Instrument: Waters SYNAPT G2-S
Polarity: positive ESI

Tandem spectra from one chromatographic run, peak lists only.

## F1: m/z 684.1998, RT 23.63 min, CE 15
STRONG | 341.0173, 429.0869
MEDIUM | 147.0656, 207.0328, 221.0838, 266.9958, 281.0519, 342.0173, 343.0142, 355.0673, 357.0695, 430.0876, 431.0840
WEAK | 222.0878

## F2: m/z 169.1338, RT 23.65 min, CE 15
STRONG | 109.0764, 109.0876, 111.0536, 111.0580, 136.1140, 157.0619

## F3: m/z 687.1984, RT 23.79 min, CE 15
STRONG | 147.0681, 341.0143, 342.0182, 343.0150
MEDIUM | 112.8978, 149.0622, 207.0306, 266.9970, 281.0491, 355.0659, 356.0685, 357.0674, 431.0811, 432.0788

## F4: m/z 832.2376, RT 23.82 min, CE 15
STRONG | 281.0499, 355.0690
MEDIUM | 147.0660, 207.0297, 207.0349, 221.0838, 266.9989, 282.0487, 326.9658, 341.0179, 356.0695, 357.0678, 415.0326, 832.2401

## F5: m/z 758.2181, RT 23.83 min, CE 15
STRONG | 281.0503
MEDIUM | 147.0638, 147.0676, 207.0326, 221.0834, 266.9998, 282.0522, 283.0473, 326.9683, 341.0158, 342.0174, 355.0724, 415.0368, 758.2177

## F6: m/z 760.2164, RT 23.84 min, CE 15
STRONG | 281.0503, 282.0511, 283.0490
MEDIUM | 147.0672, 207.0304, 221.0849, 222.0852, 266.9977, 284.0490, 328.9621, 341.0171, 342.0185, 343.0190, 417.0307

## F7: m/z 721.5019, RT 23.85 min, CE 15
STRONG | 156.0448, 176.8784, 389.1143, 395.8078, 464.3966, 495.5694, 528.8633, 643.0624, 667.3412
MEDIUM | 400.7713, 528.2000, 585.4476, 662.2925, 695.6100

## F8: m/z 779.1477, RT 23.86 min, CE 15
STRONG | 779.1428
MEDIUM | 112.8964, 739.4354, 779.1567
WEAK | 131.0878, 160.9070, 176.8721, 227.0853, 320.7144, 357.2444, 358.8216, 535.4727, 549.4919, 691.9836

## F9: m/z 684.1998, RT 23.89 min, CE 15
STRONG | 341.0171
MEDIUM | 147.0655, 207.0325, 221.0834, 266.9986, 281.0510, 324.9868, 342.0181, 343.0166, 355.0679, 356.0717, 429.0871, 430.0886
WEAK | 400.9828

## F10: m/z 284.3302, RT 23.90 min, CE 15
STRONG | 284.3297
WEAK | 112.0760, 156.0795, 165.1093, 171.0578, 189.0306, 197.0931, 198.2260, 222.1261, 222.9342, 223.7864, 240.2350, 242.0821, 260.8665

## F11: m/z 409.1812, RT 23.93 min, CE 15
STRONG | 409.1780
MEDIUM | 129.1692, 201.0402, 268.1709, 279.1942, 307.8368, 309.2758, 320.3001, 349.0278, 354.1751, 364.2904, 374.1801, 381.1795, 394.3395

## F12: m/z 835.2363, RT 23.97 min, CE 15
STRONG | 281.0499, 356.0724, 357.0659
MEDIUM | 147.0661, 207.0327, 221.0810, 267.0002, 282.0519, 283.0564, 341.0169, 342.0209, 355.0709, 358.0647, 835.2383

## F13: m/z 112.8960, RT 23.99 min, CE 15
STRONG | 105.3151

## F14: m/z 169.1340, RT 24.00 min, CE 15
STRONG | 110.0995, 111.0973, 119.0603, 141.0563, 152.0610

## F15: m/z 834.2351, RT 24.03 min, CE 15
STRONG | 221.0838, 281.0489, 355.0690, 356.0682
MEDIUM | 147.0655, 207.0309, 223.0816, 266.9987, 268.0016, 282.0500, 283.0457, 341.0176, 357.0667, 834.2446

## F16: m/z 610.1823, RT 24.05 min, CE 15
STRONG | 266.9981, 281.0497, 355.0684
MEDIUM | 147.0668, 221.0835, 222.0841, 268.0011, 268.9941, 326.9672, 355.0611, 356.0705, 357.0664, 400.9807
WEAK | 282.0498

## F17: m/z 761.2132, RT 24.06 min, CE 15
STRONG | 281.0500, 282.0507, 283.0487
MEDIUM | 147.0642, 209.0308, 221.0849, 222.0863, 284.0470, 341.0197, 342.0185, 431.0760, 432.0830, 504.1042, 505.1008

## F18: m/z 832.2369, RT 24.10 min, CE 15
STRONG | 221.0833, 281.0519, 355.0688
MEDIUM | 147.0657, 207.0326, 266.9992, 282.0499, 341.0184, 342.0172, 356.0692, 357.0690, 415.0320, 429.0877
WEAK | 326.9648

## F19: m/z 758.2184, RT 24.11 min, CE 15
STRONG | 281.0505
MEDIUM | 147.0656, 207.0308, 221.0841, 266.9998, 282.0520, 283.0495, 326.9656, 341.0182, 355.0682, 415.0353, 429.0881, 503.1032, 758.2198

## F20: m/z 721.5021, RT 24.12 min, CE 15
STRONG | 721.5011
MEDIUM | 112.8943, 114.8928, 162.1126, 227.2016, 248.7805, 354.1258, 451.7595, 457.5414, 482.4318, 499.0494, 613.2024, 647.2879, 695.6464

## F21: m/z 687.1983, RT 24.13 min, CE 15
STRONG | 209.0296, 319.2787, 342.0171, 343.0142, 431.0848
MEDIUM | 147.0669, 207.0314, 208.0316, 221.0879, 269.0004, 283.0521, 341.0110, 341.0199, 357.0658

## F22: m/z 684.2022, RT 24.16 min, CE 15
STRONG | 341.0178
MEDIUM | 147.0655, 207.0324, 221.0838, 266.9995, 281.0517, 324.9840, 342.0161, 343.0147, 355.0641, 355.0734, 356.0703, 429.0862, 430.0903

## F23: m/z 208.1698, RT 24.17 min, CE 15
STRONG | 192.1388, 208.1693
MEDIUM | 162.0911, 176.1071, 177.1150, 178.1222, 193.1459
WEAK | 136.0733, 151.0977, 163.0968, 163.1031, 165.1137, 193.1391, 194.1460

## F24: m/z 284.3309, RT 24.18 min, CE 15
STRONG | 284.3303
WEAK | 112.8916, 136.1347, 155.1162, 184.9935, 188.1059, 212.8563, 228.1526, 240.2334, 241.2362, 242.1973, 250.9622, 250.9880, 266.1918

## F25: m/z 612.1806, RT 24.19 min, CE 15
STRONG | 221.0846, 266.9994, 281.0500, 355.0679, 357.0687
MEDIUM | 222.0821, 223.0842, 267.9987, 268.9952, 282.0483, 283.0454, 356.0667, 356.0746, 402.9761

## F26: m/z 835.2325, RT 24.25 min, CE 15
STRONG | 357.0663
MEDIUM | 147.0662, 209.0320, 221.0825, 266.9956, 281.0486, 282.0518, 283.0520, 341.0192, 343.0160, 355.0706, 356.0652, 356.0735, 358.0737

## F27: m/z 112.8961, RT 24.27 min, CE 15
STRONG | 112.1154

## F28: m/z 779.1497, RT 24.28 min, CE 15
STRONG | 779.1447
MEDIUM | 761.4991
WEAK | 154.1208, 286.2458, 286.7728, 481.3668, 509.4611, 522.6046, 523.4531, 523.4789, 537.4840, 670.4999, 692.8630, 704.0045

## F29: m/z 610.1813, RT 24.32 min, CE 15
STRONG | 266.9995, 355.0691
MEDIUM | 147.0655, 221.0836, 267.9987, 268.9935, 281.0483, 281.0552, 282.0509, 326.9674, 356.0705, 357.0659, 400.9826, 401.9833

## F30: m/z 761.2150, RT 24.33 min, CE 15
STRONG | 281.0515, 341.0164
MEDIUM | 147.0653, 207.0338, 223.0796, 266.9981, 282.0487, 283.0466, 283.0532, 328.9614, 343.0165, 355.0726, 356.0662, 761.2048

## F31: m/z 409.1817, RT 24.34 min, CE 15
STRONG | 409.1848
MEDIUM | 141.9168, 205.0966, 214.1182, 221.0863, 252.2350, 262.2547, 265.1436, 337.1631, 346.1847, 353.1517, 354.0767, 372.3179, 396.3207

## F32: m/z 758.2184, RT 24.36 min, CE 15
STRONG | 281.0506
MEDIUM | 147.0659, 207.0319, 221.0845, 282.0527, 283.0464, 326.9636, 341.0183, 342.0174, 355.0690, 415.0359, 429.0880, 503.1049, 758.2196

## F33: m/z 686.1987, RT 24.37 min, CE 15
STRONG | 207.0332, 221.0857, 266.9995, 341.0167, 342.0194, 343.0151
MEDIUM | 147.0666, 267.9984, 268.9962, 282.0520, 342.0130, 344.0181, 429.0860, 430.0853

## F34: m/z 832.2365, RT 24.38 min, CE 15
STRONG | 281.0510, 355.0694
MEDIUM | 147.0674, 207.0324, 221.0839, 266.9957, 267.0012, 282.0491, 341.0163, 356.0685, 357.0663, 415.0338, 832.2325
WEAK | 326.9665

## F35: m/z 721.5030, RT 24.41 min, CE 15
STRONG | 131.0832, 155.1181, 283.2628, 286.7762, 318.7267, 340.3237, 586.8694, 605.3594, 721.5081
MEDIUM | 144.9319, 176.8806, 322.7100, 522.3295, 706.7028

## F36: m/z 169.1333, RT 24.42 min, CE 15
STRONG | 169.1350
MEDIUM | 105.0719, 111.0921, 130.0633, 146.1606, 153.1380

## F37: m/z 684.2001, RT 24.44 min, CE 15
STRONG | 341.0173
MEDIUM | 147.0663, 207.0323, 221.0845, 266.9995, 281.0493, 324.9849, 342.0181, 343.0168, 355.0700, 357.0637, 400.9839, 429.0862, 430.0883

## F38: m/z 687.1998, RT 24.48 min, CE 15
STRONG | 341.0155, 343.0153, 344.0137, 431.0845
MEDIUM | 147.0636, 147.0680, 151.0417, 207.0337, 209.0295, 221.0875, 266.9985, 283.0488, 342.0209, 432.0877

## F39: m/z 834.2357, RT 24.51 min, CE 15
STRONG | 221.0842, 355.0681
MEDIUM | 147.0662, 266.9987, 281.0461, 281.0521, 282.0544, 283.0476, 341.0154, 342.0148, 356.0652, 357.0662, 416.0372, 834.2297

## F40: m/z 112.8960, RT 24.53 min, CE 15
STRONG | 101.3267

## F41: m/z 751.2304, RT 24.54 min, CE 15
STRONG | 137.0958, 139.9180, 169.1386, 176.8741, 216.0907, 448.3469, 509.4543, 535.6143, 565.0096, 727.4703, 749.6208
MEDIUM | 117.0928, 382.7814, 527.3416

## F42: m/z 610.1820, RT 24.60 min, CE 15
STRONG | 221.0843, 266.9988, 355.0696
MEDIUM | 147.0654, 177.9971, 222.0852, 265.0197, 268.0002, 281.0463, 281.0533, 282.0558, 326.9628, 356.0698, 400.9836

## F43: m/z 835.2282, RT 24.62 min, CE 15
STRONG | 221.0833, 281.0497, 355.0672, 356.0715
MEDIUM | 112.8944, 207.0328, 267.0028, 281.0550, 282.0454, 282.0561, 283.0527, 357.0627, 357.0716, 358.0609

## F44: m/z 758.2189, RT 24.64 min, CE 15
STRONG | 281.0514
MEDIUM | 147.0665, 207.0323, 221.0837, 266.9984, 282.0505, 283.0474, 326.9646, 341.0165, 355.0697, 415.0353, 503.1012
WEAK | 429.0866, 758.2198

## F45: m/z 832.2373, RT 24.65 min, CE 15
STRONG | 281.0509, 355.0689
MEDIUM | 147.0668, 221.0843, 266.9983, 341.0157, 356.0675, 357.0699, 415.0377, 429.0878, 832.2262
WEAK | 207.0303, 282.0479, 832.2477

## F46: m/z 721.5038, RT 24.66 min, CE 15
STRONG | 721.4966
MEDIUM | 112.8965, 155.1053, 160.9006, 246.7868, 305.1934, 310.8313, 457.3835, 475.0653, 522.6993, 562.3198, 621.0531, 662.9224, 693.4842

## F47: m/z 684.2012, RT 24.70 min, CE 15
STRONG | 341.0169
MEDIUM | 147.0659, 207.0330, 221.0843, 266.9988, 281.0483, 324.9844, 342.0168, 343.0159, 355.0694, 429.0867, 430.0910
WEAK | 208.0347, 356.0684

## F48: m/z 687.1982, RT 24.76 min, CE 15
STRONG | 147.0656, 221.0848, 268.9945, 342.0191, 343.0088, 343.0173, 356.0718, 357.0661, 431.0831
MEDIUM | 207.0295, 341.0122, 402.9834, 430.0908, 432.0937

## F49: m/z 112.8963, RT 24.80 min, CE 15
STRONG | 108.3732

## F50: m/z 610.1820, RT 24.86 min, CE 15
STRONG | 266.9997, 355.0678
MEDIUM | 147.0661, 221.0845, 267.9984, 281.0517, 282.0509, 356.0666, 357.0663, 400.9828
WEAK | 326.9673, 327.9702, 356.0767, 402.9772

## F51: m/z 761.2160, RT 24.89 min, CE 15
STRONG | 281.0505, 283.0505
MEDIUM | 147.0677, 149.0446, 209.0299, 221.0840, 282.0506, 341.0203, 342.0132, 343.0145, 344.0211, 355.0710, 417.0329, 761.2164

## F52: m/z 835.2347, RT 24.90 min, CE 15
STRONG | 221.0841, 281.0514, 283.0466, 355.0681, 356.0707, 357.0668
MEDIUM | 147.0652, 207.0326, 223.0839, 266.9984, 282.0464, 282.0539, 358.0675, 835.2300

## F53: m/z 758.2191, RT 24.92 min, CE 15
STRONG | 281.0506, 341.0167
MEDIUM | 147.0658, 207.0323, 221.0853, 266.9968, 282.0487, 283.0485, 326.9679, 342.0198, 355.0686, 415.0362, 429.0871
WEAK | 282.0565

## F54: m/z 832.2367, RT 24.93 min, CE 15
STRONG | 281.0514, 355.0690
MEDIUM | 147.0658, 207.0319, 221.0844, 266.9981, 282.0503, 283.0477, 326.9640, 327.8847, 341.0154, 356.0696, 415.0365, 832.2281

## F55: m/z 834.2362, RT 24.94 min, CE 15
STRONG | 281.0505, 355.0698
MEDIUM | 147.0665, 207.0318, 221.0822, 222.0856, 223.0809, 266.9970, 282.0492, 283.0476, 341.0188, 356.0688, 356.0768, 357.0652

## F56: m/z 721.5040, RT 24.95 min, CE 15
STRONG | 112.8967, 126.1256, 147.1792, 171.0798, 255.2361, 295.7752, 295.8230, 402.7775, 469.4451, 537.4755, 579.3508, 721.5092
MEDIUM | 361.2456, 372.2928

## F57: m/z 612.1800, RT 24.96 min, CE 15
STRONG | 221.0832, 222.0856, 266.9997, 268.9971, 282.0506, 356.0742, 357.0661
MEDIUM | 147.0708, 267.9984, 281.0481, 283.2621, 355.0645, 358.0695, 402.9812

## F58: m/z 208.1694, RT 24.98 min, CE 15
STRONG | 192.1382, 193.1446, 208.1694
MEDIUM | 162.0919, 176.1059, 177.1128, 178.1233, 194.1499
WEAK | 135.0690, 148.0727, 151.0979, 163.0970, 165.1156, 179.1268

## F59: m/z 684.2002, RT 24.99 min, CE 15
STRONG | 341.0163
MEDIUM | 147.0654, 207.0276, 207.0324, 221.0837, 266.9983, 281.0505, 324.9858, 342.0172, 343.0151, 355.0672, 400.9819, 429.0858, 430.0902

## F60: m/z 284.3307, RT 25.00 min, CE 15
STRONG | 284.3315
WEAK | 108.0830, 143.0844, 169.1040, 178.9678, 180.0986, 192.1711, 194.1467, 198.0753, 240.1306, 240.2291, 241.2385, 243.0655, 266.9976
